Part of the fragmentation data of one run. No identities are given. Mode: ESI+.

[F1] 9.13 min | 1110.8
strong (>30%): 430.9 227.0
medium (5-30%): 1066.1 634.9 566.9 498.9 408.0 362.9 295.1 294.9 266.1 214.3 159.0 80.0

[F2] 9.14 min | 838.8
strong (>30%): 362.9 227.0
medium (5-30%): 837.1 836.5 836.3 835.6 433.0 430.9 294.9 238.5 228.0 200.5 161.0 159.0

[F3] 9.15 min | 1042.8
strong (>30%): 430.9 362.9 227.0 159.0
medium (5-30%): 651.3 566.9 498.9 494.8 432.9 383.2 326.9 228.0 218.9 189.1

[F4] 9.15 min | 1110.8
strong (>30%): 566.9 430.9 362.9 226.9
medium (5-30%): 1000.6 746.3 702.9 568.9 498.9 319.2 294.9 169.2 159.0 91.0

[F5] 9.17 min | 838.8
strong (>30%): 226.9 159.0
medium (5-30%): 839.2 836.3 559.1 497.4 430.9 362.9 228.0 212.6 159.8 98.6 47.4 46.8

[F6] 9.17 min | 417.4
strong (>30%): 417.4 417.3 401.3 361.2 331.1 319.2 284.1 243.1 236.2 234.9 162.1 73.9
medium (5-30%): 196.9 190.9

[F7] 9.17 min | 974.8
strong (>30%): 430.9 362.9 226.9 159.0
medium (5-30%): 950.6 940.9 737.2 498.9 440.9 363.0 342.7 294.9 203.1 189.1

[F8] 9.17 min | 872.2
strong (>30%): 694.1 638.8 573.5 505.8 362.9 326.2 243.0 228.0 227.0 227.0 192.8 177.0 159.0 74.9

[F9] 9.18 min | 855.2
strong (>30%): 855.2 484.8 294.9 227.0 174.9
medium (5-30%): 853.6 852.2 819.0 552.8 417.8 325.1 319.2 268.9 159.0

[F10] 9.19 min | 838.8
strong (>30%): 227.0
medium (5-30%): 837.1 430.9 417.9 404.3 391.2 362.9 329.2 220.9 193.2 174.7 159.0 91.0 45.5

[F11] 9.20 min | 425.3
strong (>30%): 167.1 149.0 135.0 133.1
medium (5-30%): 262.9 258.9 240.9 167.1 145.9 134.1 123.1 96.5 78.8 66.8

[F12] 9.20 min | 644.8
strong (>30%): 644.5 614.9 529.5 470.7 330.3 293.0 264.2 262.9 249.1 226.9 172.2 159.0 88.6 85.9

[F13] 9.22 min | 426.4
strong (>30%): 167.1 149.0 134.1 133.1
medium (5-30%): 295.1 264.8 232.9 150.3 150.0 135.0 122.2 113.3 66.1 63.3

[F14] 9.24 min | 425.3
strong (>30%): 425.2 423.3 258.9 243.4 224.9 216.9 214.9 212.9 149.0 134.1 133.1 109.2 82.2 45.3

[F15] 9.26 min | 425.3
strong (>30%): 149.0
medium (5-30%): 318.8 249.2 230.0 211.0 185.1 176.0 175.0 168.1 159.0 151.0 133.0 111.0 57.2

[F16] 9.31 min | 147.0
strong (>30%): 135.1 132.0 124.0 123.0 122.0 111.0 106.0 104.0 75.7

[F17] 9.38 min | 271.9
strong (>30%): 176.9 174.9 167.0 166.9 165.0 156.9 156.9 53.9
medium (5-30%): 201.1 186.9 168.9 160.9 158.9 140.9

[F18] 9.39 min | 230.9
strong (>30%): 204.9 199.9 196.9 192.9 189.4 184.9 168.9 167.9 162.5 147.0 146.9 133.9 118.6 63.5

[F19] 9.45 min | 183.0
strong (>30%): 99.0 99.0 98.0 46.2
medium (5-30%): 143.0 136.5 134.9 128.9 118.9 116.0 114.0 112.0 100.9 98.0

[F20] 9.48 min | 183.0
strong (>30%): 98.0
medium (5-30%): 170.0 162.5 162.0 160.0 142.2 136.9 134.0 130.9 130.8 126.0 114.0 113.0 112.9

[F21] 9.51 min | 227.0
strong (>30%): 185.9 183.2 183.0 175.0 165.9 157.0 151.9 145.9 142.9 139.0 126.1 117.9 98.0 95.2

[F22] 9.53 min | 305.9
strong (>30%): 263.9 251.4 246.1 236.9 228.9 227.9 208.9 194.4 190.9 180.9 172.9 143.9 133.4 107.5

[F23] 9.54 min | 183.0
strong (>30%): 165.9 125.3 116.0 114.0 113.0 100.9 98.0
medium (5-30%): 153.0 141.0 138.4 131.0 99.0 70.3 59.5

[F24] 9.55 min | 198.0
strong (>30%): 157.0 139.0 123.0
medium (5-30%): 175.0 168.9 161.5 159.0 149.4 135.9 121.0 114.0 82.4 74.4 74.3

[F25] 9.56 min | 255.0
strong (>30%): 235.0 201.9 199.9 186.9 186.9 182.4 168.9 167.9 165.9 163.9 149.9 131.4 129.4 129.0

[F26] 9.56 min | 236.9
strong (>30%): 215.0 198.9 194.9 189.4 185.9 183.9 170.9 169.9 168.9 165.9 163.4 133.9 98.4 88.3

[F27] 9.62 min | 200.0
strong (>30%): 177.0 175.0 157.0 151.0 145.4 141.0 132.0 123.0 122.0 121.0 117.9 112.9 89.0 76.5

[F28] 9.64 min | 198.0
strong (>30%): 177.0 175.0 168.9 159.0 157.0 156.5 139.0 138.9 128.9 122.9 121.0 117.9 89.0 64.1

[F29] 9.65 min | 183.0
strong (>30%): 114.0 98.0
medium (5-30%): 165.4 149.0 142.0 141.0 134.9 132.0 121.0 113.0 100.9 97.6 74.4 53.5

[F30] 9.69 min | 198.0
strong (>30%): 177.0 175.0 160.4 159.0 157.0 139.0 132.9 131.8 121.0 117.9 114.0 114.0 114.0 75.3

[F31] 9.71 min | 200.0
strong (>30%): 187.9 177.0 171.0 166.9 159.0 157.0 141.0 140.8 139.0 129.0 122.9 122.0 114.0 48.6

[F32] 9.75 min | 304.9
strong (>30%): 263.9 246.9 245.9 237.9 227.9 209.9
medium (5-30%): 282.9 237.9 228.9 188.2 178.8 164.8 152.9 101.0

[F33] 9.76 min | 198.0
strong (>30%): 177.0 175.0 173.0 168.9 159.0 157.0 145.4 142.0 141.0 139.0 139.0 123.0 100.9 69.3

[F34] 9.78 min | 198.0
strong (>30%): 175.0 157.0 141.0 139.0 132.9 121.0 97.5
medium (5-30%): 177.0 170.5 169.0 154.0 151.0 141.9 130.0

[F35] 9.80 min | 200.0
strong (>30%): 187.9 177.0 175.0 174.9 159.0 157.0 141.0 139.0 129.0 129.0 122.9 121.0 116.0 94.9

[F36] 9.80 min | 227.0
strong (>30%): 213.1 190.0 188.0 185.0 183.4 176.1 175.0 149.9 148.8 140.0 139.0 131.0 121.0 98.0

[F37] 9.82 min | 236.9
strong (>30%): 235.0 215.9 203.9 201.9 200.9 186.9 183.9 179.9 168.9 152.0 137.0 101.1 63.5 62.8

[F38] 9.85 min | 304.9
strong (>30%): 263.9 245.9 227.9 209.9
medium (5-30%): 281.9 264.9 261.9 248.4 246.9 238.9 229.9 217.1 177.9 84.9

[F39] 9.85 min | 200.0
strong (>30%): 178.9 175.0 171.0 168.9 165.9 161.0 159.0 157.0 150.9 141.0 139.0 121.0 114.0 84.8

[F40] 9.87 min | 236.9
strong (>30%): 235.0 208.9 198.9 195.9 187.9 186.9 183.9 175.0 168.9 167.9 165.9 160.9 150.9 149.9

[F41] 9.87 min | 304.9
strong (>30%): 265.9 263.9 245.9 229.9 227.9 209.9
medium (5-30%): 268.4 267.0 264.9 239.9 237.9 230.9 154.1 54.4

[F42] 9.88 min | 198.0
strong (>30%): 177.0 175.0 159.0 157.0 141.0 139.0 139.0
medium (5-30%): 180.9 158.0 133.0 132.0 103.0 53.4 49.3

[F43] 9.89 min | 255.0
strong (>30%): 235.0 216.9 198.9 183.9 168.9
medium (5-30%): 253.0 238.0 235.9 213.9 203.9 180.9 177.9 166.9 132.9

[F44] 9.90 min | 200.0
strong (>30%): 177.9 177.0 175.0 162.0 157.9 141.0 139.9 139.0 138.4 132.0 123.0 121.0 104.9 69.7

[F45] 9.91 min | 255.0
strong (>30%): 236.9 235.0 216.9 213.9 208.9 198.9 195.9 185.9 183.9 165.9 160.9 150.9 149.9
medium (5-30%): 186.9

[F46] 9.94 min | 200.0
strong (>30%): 177.0 175.0 159.0 157.0 142.5 141.0 139.0 134.9 129.0 123.0 121.0 98.0
medium (5-30%): 179.5 169.9

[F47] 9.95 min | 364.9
strong (>30%): 357.2 341.9 335.8 325.9 323.9 315.9 313.4 307.1 305.9 287.8 273.9 227.0 154.7 152.1

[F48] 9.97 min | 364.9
strong (>30%): 336.9 323.9 315.9 312.5 307.9 305.9 304.9 287.8 264.4 244.9 233.8 221.9 140.9 131.1

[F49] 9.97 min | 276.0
strong (>30%): 236.9 236.0 235.0 217.9 216.9 213.9 208.9 200.9 185.9 183.9 168.9 167.9 165.9 134.9

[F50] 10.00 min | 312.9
strong (>30%): 312.9 294.9 278.9 263.9 263.9 251.4 239.9 234.9 211.9 210.9 203.5 170.9 158.6 79.2

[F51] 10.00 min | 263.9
strong (>30%): 240.8 227.9 226.9 210.9 206.9 199.9 198.9 190.9 185.9 180.9 160.9 144.0 127.9 102.0

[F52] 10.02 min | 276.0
strong (>30%): 238.9 235.9 234.9 220.9 216.9 203.9 199.9 198.9 186.9 180.9 178.9 168.9 167.9 165.9

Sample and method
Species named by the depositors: Actinomyces
Mass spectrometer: maXis
Title: ICBG Stuffs Upload
